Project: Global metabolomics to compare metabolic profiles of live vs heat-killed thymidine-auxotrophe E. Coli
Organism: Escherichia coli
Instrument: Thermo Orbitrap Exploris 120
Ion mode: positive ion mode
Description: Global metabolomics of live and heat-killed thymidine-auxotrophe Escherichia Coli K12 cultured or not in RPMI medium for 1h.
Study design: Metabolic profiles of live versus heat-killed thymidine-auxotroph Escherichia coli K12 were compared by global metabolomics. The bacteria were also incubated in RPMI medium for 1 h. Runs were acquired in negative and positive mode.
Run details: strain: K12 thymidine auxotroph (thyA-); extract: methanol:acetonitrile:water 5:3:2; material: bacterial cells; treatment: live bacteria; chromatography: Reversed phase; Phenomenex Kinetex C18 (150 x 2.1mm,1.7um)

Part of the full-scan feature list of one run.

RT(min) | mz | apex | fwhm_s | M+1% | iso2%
2.52 | 127.106 | 3.2e4 | 6 | - | -
2.52 | 283.224 | 1.2e5 | 2 | - | -
2.52 | 793.758 | 4.3e4 | 47 | - | -
2.52 | 270.279 | 3.6e4 | 2 | - | -
2.52 | 717.569 | 3.0e4 | 14 | - | -
2.52 | 385.379 | 4.7e4 | 9 | - | -
2.53 | 294.939 | 4.7e5 | 29 | - | -
2.53 | 362.926 | 3.3e5 | 27 | - | -
2.53 | 341.353 | 2.7e5 | 3 | 24 | -
2.53 | 430.914 | 2.6e5 | 25 | - | -
2.53 | 352.898 | 2.3e5 | 26 | - | -
2.53 | 490.869 | 4.7e4 | 14 | - | -
2.53 | 688.492 | 8.7e4 | 13 | 49 | -
2.53 | 695.586 | 8.0e4 | 15 | - | -
2.53 | 566.889 | 7.3e4 | 21 | - | -
2.53 | 105.043 | 3.0e4 | 6 | - | -
2.53 | 644.591 | 2.9e4 | 4 | - | -
2.54 | 367.133 | 5.0e4 | 2 | - | -
2.54 | 133.033 | 4.8e4 | 2 | - | -
2.54 | 378.321 | 1.1e5 | 2 | - | -
2.55 | 537.536 | 6.5e4 | 8 | - | -
2.55 | 710.474 | 3.6e4 | 13 | - | -
2.55 | 492.364 | 3.2e4 | 3 | - | -
2.56 | 422.882 | 6.1e4 | 24 | - | -
2.56 | 251.047 | 4.5e4 | 1 | - | -
2.56 | 732.547 | 3.6e4 | 2 | - | -
2.56 | 679.418 | 2.1e5 | 2 | 43 | -
2.56 | 674.463 | 1.2e5 | 2 | 48 | -
2.56 | 133.033 | 4.1e4 | 4 | - | -
2.56 | 746.471 | 4.0e4 | 10 | - | -
2.56 | 187.981 | 3.5e4 | 4 | - | -
2.56 | 255.232 | 3.2e4 | 2 | - | -
2.56 | 257.168 | 3.1e4 | 8 | - | -
2.56 | 193.108 | 2.9e4 | 2 | - | -
2.57 | 510.857 | 3.2e4 | 18 | - | -
2.57 | 559.518 | 1.0e5 | 12 | - | -
2.57 | 326.342 | 4.0e4 | 4 | - | -
2.57 | 468.815 | 3.0e4 | 17 | - | -
2.58 | 420.885 | 2.0e5 | 26 | - | -
2.58 | 675.423 | 1.3e5 | 5 | - | -
